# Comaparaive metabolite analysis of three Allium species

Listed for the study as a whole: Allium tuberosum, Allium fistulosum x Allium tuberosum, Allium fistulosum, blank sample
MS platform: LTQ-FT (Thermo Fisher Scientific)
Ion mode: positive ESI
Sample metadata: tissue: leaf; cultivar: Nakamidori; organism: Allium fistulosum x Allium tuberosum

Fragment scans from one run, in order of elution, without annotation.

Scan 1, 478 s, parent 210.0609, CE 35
- 174.987	59
- 192.870	999

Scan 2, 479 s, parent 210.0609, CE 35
- 175.091	61
- 192.880	999

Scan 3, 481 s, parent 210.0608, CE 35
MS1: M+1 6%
- 174.958	50
- 192.888	999

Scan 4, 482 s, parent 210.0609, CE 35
- 175.034	61
- 192.941	999

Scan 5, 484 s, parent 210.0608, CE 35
- 174.992	62
- 192.883	999

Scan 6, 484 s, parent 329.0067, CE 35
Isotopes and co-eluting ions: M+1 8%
- 175.004	92
- 251.026	265
- 252.885	730
- 283.169	189
- 284.867	176
- 286.001	362
- 287.886	999
- 305.788	75
- 310.100	162
- 311.169	270

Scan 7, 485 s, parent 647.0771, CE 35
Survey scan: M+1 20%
- 420.939	95
- 437.126	45
- 439.008	999
- 455.002	597

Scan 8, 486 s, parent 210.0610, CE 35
- 174.948	54
- 192.923	999

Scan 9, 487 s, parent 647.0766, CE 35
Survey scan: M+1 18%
- 421.023	94
- 436.972	34
- 438.964	999
- 455.049	524

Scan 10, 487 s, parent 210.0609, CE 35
- 174.996	55
- 192.896	999

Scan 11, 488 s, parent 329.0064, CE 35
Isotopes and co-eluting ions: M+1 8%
- 250.829	441
- 252.905	680
- 282.960	414
- 284.991	237
- 286.061	343
- 287.238	226
- 288.016	999
- 305.829	259
- 310.866	806
- 319.822	122

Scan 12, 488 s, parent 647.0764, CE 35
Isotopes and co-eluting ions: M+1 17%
- 421.051	100
- 436.959	49
- 438.992	999
- 455.032	504

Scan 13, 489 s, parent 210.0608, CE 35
- 174.998	57
- 192.908	999

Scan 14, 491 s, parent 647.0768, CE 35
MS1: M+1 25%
- 420.949	124
- 436.910	34
- 439.018	999
- 454.926	550

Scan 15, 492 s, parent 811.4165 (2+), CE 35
- 665.787	88
- 680.100	456
- 681.048	98
- 722.591	118
- 736.602	999
- 737.500	229
- 788.176	157
- 1065.501	73
- 1164.510	173
- 1165.622	106

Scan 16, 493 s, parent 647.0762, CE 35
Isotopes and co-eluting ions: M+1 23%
- 420.985	131
- 437.106	72
- 438.981	999
- 455.068	604

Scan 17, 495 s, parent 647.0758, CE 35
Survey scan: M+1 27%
- 420.858	155
- 437.095	41
- 439.018	999
- 454.974	563

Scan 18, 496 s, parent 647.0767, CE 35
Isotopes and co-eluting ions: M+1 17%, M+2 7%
- 421.014	105
- 436.873	38
- 438.909	999
- 455.000	551

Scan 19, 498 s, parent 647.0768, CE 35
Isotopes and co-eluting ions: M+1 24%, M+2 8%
- 420.951	83
- 439.000	999
- 454.965	493

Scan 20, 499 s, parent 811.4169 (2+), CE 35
- 666.127	210
- 680.058	924
- 681.016	163
- 722.588	200
- 736.407	999
- 737.047	919
- 787.839	170
- 788.595	183
- 1164.552	279
- 1165.590	187

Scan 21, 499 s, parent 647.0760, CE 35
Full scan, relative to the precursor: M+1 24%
- 420.855	123
- 437.155	60
- 439.036	999
- 455.073	470

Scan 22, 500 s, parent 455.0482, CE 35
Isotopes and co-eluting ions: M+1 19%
- 319.040	35
- 349.155	163
- 350.973	40
- 393.107	82
- 418.975	126
- 436.927	999

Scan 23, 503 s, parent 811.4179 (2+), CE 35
- 666.054	126
- 679.831	273
- 680.507	317
- 723.011	101
- 736.609	999
- 737.512	230
- 787.913	109
- 788.529	116
- 1164.539	169
- 1165.557	111

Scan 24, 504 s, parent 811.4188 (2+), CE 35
- 666.477	85
- 680.078	538
- 681.062	73
- 722.632	148
- 736.549	999
- 737.489	209
- 788.135	158
- 793.190	75
- 1164.569	185
- 1165.609	119

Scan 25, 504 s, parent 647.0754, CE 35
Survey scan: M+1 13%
- 421.010	137
- 437.091	45
- 438.909	999
- 454.242	42
- 455.082	509
- 576.822	52

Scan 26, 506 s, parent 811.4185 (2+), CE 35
- 666.121	305
- 680.079	901
- 681.047	189
- 722.730	232
- 736.305	999
- 736.928	921
- 737.552	294
- 788.105	336
- 1164.535	279
- 1165.526	183

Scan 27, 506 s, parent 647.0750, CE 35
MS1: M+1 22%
- 420.951	158
- 436.952	112
- 438.371	116
- 439.014	999
- 455.101	566
- 512.978	33

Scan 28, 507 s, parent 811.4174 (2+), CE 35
- 680.042	469
- 681.017	100
- 722.651	119
- 736.565	999
- 737.604	135
- 788.088	142
- 793.277	73
- 801.762	84
- 1164.467	178
- 1165.468	88

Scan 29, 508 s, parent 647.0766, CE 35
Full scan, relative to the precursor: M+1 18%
- 420.798	78
- 438.392	48
- 439.015	999
- 455.074	479

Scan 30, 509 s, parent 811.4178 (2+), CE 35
- 666.112	153
- 680.112	518
- 681.049	83
- 722.726	113
- 736.606	999
- 737.609	216
- 787.843	109
- 788.496	97
- 1164.580	158
- 1165.578	128

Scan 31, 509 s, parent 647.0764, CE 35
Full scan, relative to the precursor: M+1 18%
- 420.908	163
- 436.067	37
- 439.038	999
- 454.931	585
- 629.328	37

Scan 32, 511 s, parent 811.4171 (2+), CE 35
- 680.087	403
- 681.040	97
- 722.605	119
- 736.566	999
- 737.507	186
- 788.111	209
- 793.164	84
- 1065.472	72
- 1164.538	177
- 1165.571	111

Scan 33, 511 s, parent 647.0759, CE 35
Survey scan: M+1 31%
- 420.925	135
- 436.356	69
- 437.083	38
- 438.943	999
- 455.037	487

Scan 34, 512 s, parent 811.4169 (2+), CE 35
- 666.524	84
- 680.107	422
- 681.084	89
- 722.555	120
- 736.626	999
- 737.527	147
- 788.138	163
- 1065.492	70
- 1164.534	120
- 1165.533	107

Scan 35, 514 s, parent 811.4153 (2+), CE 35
- 666.033	200
- 679.803	438
- 680.557	476
- 722.714	208
- 736.292	799
- 737.012	999
- 788.156	233
- 793.249	174
- 1164.556	217
- 1165.510	195

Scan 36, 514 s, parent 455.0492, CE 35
- 318.933	37
- 349.103	164
- 350.996	36
- 392.977	68
- 418.968	102
- 436.924	999

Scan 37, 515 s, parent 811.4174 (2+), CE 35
- 666.059	197
- 679.838	501
- 680.566	405
- 722.701	270
- 736.369	999
- 737.117	857
- 787.831	151
- 788.596	198
- 1164.578	256
- 1165.532	166

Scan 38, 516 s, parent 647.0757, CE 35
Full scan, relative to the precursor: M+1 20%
- 391.412	37
- 420.923	219
- 437.001	34
- 438.986	999
- 444.268	34
- 455.116	487
- 628.555	75

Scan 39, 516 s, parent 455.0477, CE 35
- 306.961	32
- 319.025	39
- 349.036	161
- 351.128	37
- 392.975	64
- 418.995	127
- 436.966	999

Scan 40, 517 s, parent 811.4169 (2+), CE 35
- 666.027	191
- 680.072	877
- 681.016	153
- 722.691	220
- 736.283	999
- 736.884	742
- 737.517	313
- 788.037	308
- 1164.542	298
- 1165.570	189

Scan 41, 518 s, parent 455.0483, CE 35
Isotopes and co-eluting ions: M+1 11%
- 318.954	33
- 349.100	159
- 351.094	45
- 393.026	79
- 418.904	121
- 436.957	999

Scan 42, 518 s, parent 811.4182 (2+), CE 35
- 666.182	174
- 679.787	288
- 680.496	528
- 722.634	161
- 736.351	695
- 737.019	999
- 788.475	171
- 793.580	105
- 1164.509	211
- 1165.579	145

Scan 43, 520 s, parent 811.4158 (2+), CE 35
- 666.108	140
- 680.069	493
- 681.062	102
- 723.176	97
- 736.591	999
- 737.432	195
- 787.809	112
- 788.549	105
- 1164.576	170
- 1165.557	90

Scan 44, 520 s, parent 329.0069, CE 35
- 238.917	248
- 240.944	236
- 250.888	513
- 252.973	993
- 282.992	570
- 284.996	688
- 286.104	392
- 288.047	999
- 305.823	301
- 311.112	426

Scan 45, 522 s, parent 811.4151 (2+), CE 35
- 666.522	95
- 680.077	480
- 681.001	85
- 722.690	121
- 736.585	999
- 737.493	180
- 788.097	182
- 793.219	88
- 1164.564	148
- 1165.574	107

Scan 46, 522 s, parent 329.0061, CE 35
- 216.882	166
- 239.011	169
- 251.017	556
- 252.959	702
- 269.261	169
- 283.218	514
- 285.003	210
- 286.133	196
- 287.846	999
- 310.836	432

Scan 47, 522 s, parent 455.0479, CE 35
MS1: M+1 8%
- 319.034	31
- 349.043	135
- 351.021	38
- 393.015	70
- 419.078	98
- 436.961	999

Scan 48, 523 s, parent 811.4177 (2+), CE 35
- 665.815	123
- 679.793	433
- 680.545	535
- 722.569	208
- 736.290	952
- 737.007	999
- 788.103	305
- 1065.468	126
- 1164.531	284
- 1165.590	175

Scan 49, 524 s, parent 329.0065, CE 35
- 238.918	172
- 251.049	291
- 253.041	999
- 267.007	182
- 268.826	182
- 283.150	264
- 285.141	244
- 287.928	950
- 305.775	149
- 311.092	800

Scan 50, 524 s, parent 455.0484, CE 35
- 349.014	166
- 350.977	32
- 392.907	63
- 419.038	97
- 436.921	999

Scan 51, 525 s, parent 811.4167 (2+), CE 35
- 666.116	123
- 679.841	226
- 680.503	268
- 722.684	128
- 736.578	999
- 737.476	166
- 788.087	158
- 1065.525	70
- 1164.524	181
- 1165.524	106

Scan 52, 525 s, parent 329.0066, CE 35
- 174.954	203
- 250.943	404
- 252.965	992
- 283.062	579
- 284.907	476
- 285.985	320
- 288.027	999
- 305.758	465
- 310.906	609
- 319.706	206

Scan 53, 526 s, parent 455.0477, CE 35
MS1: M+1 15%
- 349.085	140
- 351.007	39
- 393.045	82
- 419.000	119
- 436.954	999

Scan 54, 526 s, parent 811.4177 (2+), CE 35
- 666.088	137
- 680.082	445
- 680.992	91
- 722.653	110
- 736.570	999
- 737.493	199
- 788.051	171
- 1065.465	73
- 1164.558	179
- 1165.582	107

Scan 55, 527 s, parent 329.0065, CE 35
- 199.907	164
- 238.999	261
- 250.875	572
- 252.994	969
- 283.074	524
- 285.039	240
- 286.091	379
- 287.916	999
- 300.919	253
- 310.744	529

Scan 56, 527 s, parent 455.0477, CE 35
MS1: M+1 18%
- 318.997	31
- 349.062	162
- 351.057	43
- 392.979	78
- 418.984	121
- 436.930	999

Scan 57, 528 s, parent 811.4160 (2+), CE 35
- 666.019	81
- 679.804	269
- 680.501	259
- 722.687	125
- 736.575	999
- 737.521	226
- 788.158	151
- 789.075	69
- 1164.554	170
- 1165.530	100

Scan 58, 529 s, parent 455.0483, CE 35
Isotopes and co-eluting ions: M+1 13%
- 349.014	155
- 351.145	33
- 393.135	61
- 418.976	110
- 436.923	999

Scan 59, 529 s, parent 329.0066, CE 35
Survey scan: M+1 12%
- 174.919	187
- 238.899	193
- 250.815	375
- 252.949	999
- 282.980	451
- 284.767	504
- 285.886	187
- 287.954	972
- 300.962	158
- 311.119	390

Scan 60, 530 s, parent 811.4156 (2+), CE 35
- 666.140	114
- 679.879	317
- 680.591	277
- 722.642	123
- 736.613	999
- 737.533	140
- 787.926	123
- 788.634	97
- 1164.552	160
- 1165.556	100

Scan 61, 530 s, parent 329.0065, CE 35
- 239.191	345
- 251.019	629
- 252.967	999
- 268.938	257
- 283.020	752
- 285.092	475
- 286.048	300
- 288.049	957
- 305.802	287
- 311.143	360

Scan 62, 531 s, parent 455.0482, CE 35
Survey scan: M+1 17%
- 349.075	143
- 351.039	37
- 393.053	70
- 419.074	107
- 436.956	999

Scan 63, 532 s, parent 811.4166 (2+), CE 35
- 666.082	133
- 680.080	473
- 681.034	96
- 723.141	93
- 736.603	999
- 737.492	168
- 788.151	201
- 1164.572	156
- 1165.525	97
- 1221.640	78

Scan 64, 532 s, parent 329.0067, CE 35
- 175.018	212
- 250.950	512
- 252.961	854
- 266.926	231
- 283.060	488
- 284.088	217
- 285.047	506
- 287.939	999
- 292.946	246
- 311.198	310

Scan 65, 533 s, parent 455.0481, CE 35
- 306.914	31
- 348.964	150
- 351.109	33
- 393.023	61
- 419.102	96
- 436.954	999

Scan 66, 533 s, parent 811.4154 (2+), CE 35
- 680.087	804
- 681.032	165
- 722.351	121
- 723.078	125
- 736.288	859
- 737.013	999
- 788.097	348
- 793.164	124
- 1164.561	279
- 1165.561	178

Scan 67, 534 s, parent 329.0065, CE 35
- 251.046	354
- 252.845	999
- 269.086	273
- 282.998	417
- 284.982	572
- 285.990	351
- 287.351	341
- 288.049	990
- 310.099	262
- 311.138	640

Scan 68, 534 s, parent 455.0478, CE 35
- 319.084	31
- 349.082	151
- 351.049	37
- 393.047	62
- 419.016	113
- 436.981	999

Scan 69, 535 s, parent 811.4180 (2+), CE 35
- 666.091	117
- 679.839	253
- 680.550	237
- 722.387	81
- 736.581	999
- 737.472	188
- 787.840	100
- 788.611	111
- 1164.558	172
- 1165.530	105

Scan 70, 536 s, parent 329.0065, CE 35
- 238.933	228
- 251.182	287
- 253.040	999
- 282.914	436
- 285.072	422
- 285.933	309
- 288.029	739
- 300.732	270
- 310.302	310
- 311.063	448

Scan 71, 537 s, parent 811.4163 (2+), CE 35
- 666.106	116
- 679.799	221
- 680.503	280
- 722.773	166
- 736.627	999
- 737.559	145
- 787.858	90
- 788.617	111
- 1164.521	141
- 1165.545	89

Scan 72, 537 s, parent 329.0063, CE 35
- 175.021	188
- 239.140	344
- 251.059	551
- 253.056	999
- 268.841	264
- 283.254	427
- 285.048	523
- 288.000	936
- 310.908	739
- 320.015	160

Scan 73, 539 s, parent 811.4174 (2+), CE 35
- 666.095	112
- 680.105	508
- 681.047	121
- 722.639	122
- 736.601	999
- 737.406	138
- 788.583	84
- 1065.541	91
- 1164.539	145
- 1165.559	98

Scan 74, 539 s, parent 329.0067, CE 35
- 175.010	154
- 239.031	213
- 250.943	412
- 252.976	999
- 268.980	229
- 283.208	760
- 284.965	214
- 287.964	718
- 305.798	157
- 311.108	478

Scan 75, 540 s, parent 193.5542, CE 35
- 117.088	167
- 147.033	292
- 149.004	302
- 151.998	353
- 161.025	151
- 165.124	175
- 175.022	577
- 175.912	999
- 176.972	385
- 178.023	132

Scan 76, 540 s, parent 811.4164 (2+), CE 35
- 666.129	100
- 680.084	433
- 681.087	118
- 736.590	999
- 737.469	185
- 788.083	143
- 793.532	82
- 1065.507	73
- 1164.530	166
- 1165.515	128

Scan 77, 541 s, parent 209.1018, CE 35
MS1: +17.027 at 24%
- 150.109	102
- 151.048	76
- 153.110	142
- 163.136	131
- 168.077	80
- 177.018	99
- 181.099	151
- 191.054	823
- 192.217	195
- 192.994	999

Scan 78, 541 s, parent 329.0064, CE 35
- 175.099	308
- 251.020	945
- 252.953	902
- 269.079	354
- 283.100	613
- 285.041	591
- 286.042	398
- 288.038	999
- 300.984	260
- 311.241	646

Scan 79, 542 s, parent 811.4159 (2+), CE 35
- 666.016	114
- 679.802	250
- 680.478	308
- 722.652	166
- 736.577	999
- 737.424	246
- 787.840	120
- 788.551	147
- 1164.554	172
- 1165.598	97

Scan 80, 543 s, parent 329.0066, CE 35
- 175.048	231
- 250.849	378
- 252.999	613
- 269.060	234
- 282.946	509
- 285.040	354
- 286.167	232
- 287.855	999
- 301.130	178
- 311.137	570

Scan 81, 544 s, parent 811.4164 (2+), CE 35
- 666.549	79
- 680.101	488
- 722.683	121
- 736.591	999
- 737.567	163
- 787.906	126
- 788.567	100
- 793.255	73
- 1164.576	180
- 1165.547	98

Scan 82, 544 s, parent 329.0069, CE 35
- 250.980	498
- 252.887	999
- 268.893	304
- 283.049	883
- 284.998	443
- 286.012	359
- 288.025	935
- 300.924	320
- 310.290	302
- 311.023	370

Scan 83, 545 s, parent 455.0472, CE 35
- 349.042	159
- 351.087	34
- 392.929	61
- 418.979	117
- 436.935	999

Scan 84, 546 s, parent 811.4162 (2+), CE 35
- 666.125	132
- 680.112	504
- 681.034	99
- 722.429	82
- 736.610	999
- 737.517	191
- 788.133	215
- 1065.504	74
- 1164.547	181
- 1165.557	112

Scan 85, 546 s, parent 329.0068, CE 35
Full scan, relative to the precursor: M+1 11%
- 175.068	298
- 239.109	378
- 250.985	596
- 252.942	917
- 268.871	391
- 283.077	671
- 285.026	495
- 286.169	365
- 288.083	681
- 311.091	999

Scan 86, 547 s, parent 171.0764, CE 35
- 89.028	999
- 115.047	89
- 124.986	155
- 129.935	91
- 139.033	45
- 143.044	125
- 149.997	39
- 153.015	167
- 162.125	31

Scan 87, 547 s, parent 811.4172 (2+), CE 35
- 666.498	80
- 679.822	255
- 680.503	284
- 722.628	122
- 736.630	999
- 737.561	150
- 787.859	112
- 788.590	116
- 1164.567	150
- 1165.549	110

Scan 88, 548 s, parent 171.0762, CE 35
- 72.054	837
- 125.071	728
- 127.074	451
- 130.049	415
- 135.145	185
- 139.114	182
- 143.108	571
- 153.030	999
- 156.085	204
- 162.155	352

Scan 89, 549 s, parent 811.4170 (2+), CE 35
- 666.102	114
- 680.092	499
- 680.991	114
- 723.036	80
- 736.570	999
- 737.484	211
- 788.125	221
- 1065.484	80
- 1164.529	162
- 1165.572	91

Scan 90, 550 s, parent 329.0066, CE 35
- 238.839	240
- 250.993	303
- 252.940	999
- 268.880	210
- 283.199	758
- 285.019	277
- 286.044	268
- 287.871	752
- 300.924	214
- 311.114	562

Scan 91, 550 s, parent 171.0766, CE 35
- 72.062	526
- 75.052	202
- 125.061	599
- 127.046	253
- 130.081	626
- 139.093	270
- 143.102	497
- 150.163	172
- 153.081	999
- 163.185	147

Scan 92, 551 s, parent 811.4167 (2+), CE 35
- 666.085	133
- 680.128	466
- 681.085	77
- 722.668	118
- 736.577	999
- 737.475	177
- 788.131	193
- 1164.566	160
- 1165.593	107
- 1221.584	73

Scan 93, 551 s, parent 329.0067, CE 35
- 175.107	282
- 250.932	625
- 252.846	999
- 269.095	349
- 283.018	635
- 285.057	374
- 286.091	322
- 288.079	916
- 301.008	277
- 311.070	479

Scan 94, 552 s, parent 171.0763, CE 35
- 89.079	999
- 113.104	30
- 114.951	68
- 124.956	141
- 127.052	57
- 129.978	77
- 143.072	58
- 153.072	232
- 156.163	36

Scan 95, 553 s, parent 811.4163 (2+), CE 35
- 666.036	137
- 680.045	518
- 736.585	999
- 737.468	201
- 787.877	102
- 788.545	108
- 793.233	76
- 1065.442	82
- 1164.489	168
- 1165.572	98

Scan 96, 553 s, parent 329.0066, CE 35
- 175.006	154
- 250.891	637
- 252.898	999
- 266.890	236
- 268.848	164
- 283.176	494
- 285.148	242
- 286.052	205
- 287.865	998
- 311.035	539

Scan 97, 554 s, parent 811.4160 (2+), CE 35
- 679.839	457
- 680.623	461
- 722.658	209
- 736.285	826
- 737.099	999
- 788.099	291
- 1065.481	114
- 1164.532	249
- 1165.471	169
- 1221.541	115

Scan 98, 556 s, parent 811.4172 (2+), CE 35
- 666.070	238
- 680.013	660
- 681.041	169
- 723.106	112
- 736.345	661
- 737.058	999
- 788.104	256
- 793.900	118
- 1164.566	216
- 1165.533	181

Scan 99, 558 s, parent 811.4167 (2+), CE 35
- 666.063	120
- 679.799	254
- 680.526	316
- 722.625	122
- 736.613	999
- 737.566	173
- 787.827	92
- 788.555	116
- 1164.494	160
- 1165.505	98

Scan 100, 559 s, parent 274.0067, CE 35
- 163.152	181
- 201.181	171
- 202.158	175
- 228.204	443
- 230.054	381
- 245.240	213
- 246.081	999
- 255.247	607
- 256.142	979
- 259.011	181

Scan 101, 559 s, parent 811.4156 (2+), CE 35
- 666.018	115
- 680.103	491
- 680.993	99
- 722.701	103
- 736.583	999
- 737.487	200
- 787.882	86
- 788.572	103
- 1164.553	159
- 1165.558	106

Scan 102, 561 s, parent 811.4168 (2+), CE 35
- 666.064	246
- 679.818	370
- 680.581	550
- 722.841	243
- 736.315	999
- 737.018	959
- 788.539	224
- 1065.500	136
- 1164.542	296
- 1165.568	159

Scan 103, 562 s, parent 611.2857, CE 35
- 195.059	156
- 397.283	449
- 398.279	999
- 399.229	240
- 437.172	140
- 448.206	481
- 449.237	969
- 450.324	299
- 578.253	304
- 579.315	138

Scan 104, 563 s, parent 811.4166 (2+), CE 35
- 666.621	74
- 680.191	579
- 723.100	85
- 736.569	999
- 737.493	193
- 788.130	179
- 1065.450	74
- 1164.560	164
- 1165.578	102
- 1221.608	71

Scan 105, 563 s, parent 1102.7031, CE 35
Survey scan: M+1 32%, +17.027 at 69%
- 339.134	136
- 485.436	144
- 486.507	161
- 647.328	241
- 648.188	241
- 665.317	761
- 666.339	999
- 893.256	130
- 1044.289	346
- 1084.570	524

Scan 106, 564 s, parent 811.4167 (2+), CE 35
- 666.072	103
- 679.849	280
- 680.535	249
- 722.642	117
- 736.606	999
- 737.511	133
- 788.079	185
- 793.154	75
- 1164.558	164
- 1165.546	81

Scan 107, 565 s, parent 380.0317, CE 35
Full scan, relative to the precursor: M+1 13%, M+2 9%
- 311.844	999
- 335.966	54

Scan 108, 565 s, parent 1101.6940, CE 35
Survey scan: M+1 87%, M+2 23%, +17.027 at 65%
- 485.240	215
- 486.248	215
- 647.274	160
- 648.385	299
- 665.246	722
- 666.270	999
- 893.439	148
- 989.549	101
- 1044.640	331
- 1084.531	504

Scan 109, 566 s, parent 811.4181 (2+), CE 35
- 680.016	397
- 680.944	107
- 722.681	92
- 736.588	999
- 737.548	146
- 788.086	177
- 793.542	81
- 1065.494	74
- 1164.473	147
- 1165.512	112

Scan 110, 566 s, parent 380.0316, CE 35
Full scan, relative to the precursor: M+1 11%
- 311.862	999
- 335.955	51

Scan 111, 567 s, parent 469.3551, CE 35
- 274.937	156
- 323.094	159
- 371.004	168
- 423.119	372
- 424.851	128
- 437.119	155
- 439.005	123
- 450.882	999
- 451.910	311
- 453.123	383

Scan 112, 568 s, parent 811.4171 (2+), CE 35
- 666.079	131
- 680.114	513
- 722.446	79
- 736.583	999
- 737.499	183
- 787.827	122
- 788.592	121
- 1065.502	69
- 1164.523	174
- 1165.578	79

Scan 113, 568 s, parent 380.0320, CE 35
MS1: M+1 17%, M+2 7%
- 311.870	999
- 336.027	49

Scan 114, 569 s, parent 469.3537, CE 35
- 307.014	178
- 321.003	219
- 334.854	312
- 379.144	237
- 404.852	179
- 423.060	691
- 424.145	179
- 437.031	336
- 451.029	999
- 453.039	466

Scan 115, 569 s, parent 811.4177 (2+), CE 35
- 666.070	116
- 680.085	443
- 680.964	96
- 722.590	140
- 736.605	999
- 737.607	138
- 788.107	149
- 1065.564	82
- 1164.551	148
- 1165.542	92

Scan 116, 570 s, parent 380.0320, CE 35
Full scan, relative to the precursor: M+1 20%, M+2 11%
- 311.867	999
- 335.945	46

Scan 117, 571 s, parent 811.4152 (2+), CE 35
- 666.098	121
- 680.092	434
- 681.033	87
- 722.607	112
- 736.592	999
- 737.546	128
- 788.148	169
- 793.189	71
- 1164.561	156
- 1165.571	89

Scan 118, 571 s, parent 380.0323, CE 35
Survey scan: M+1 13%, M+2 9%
- 310.047	33
- 311.871	999
- 335.913	39
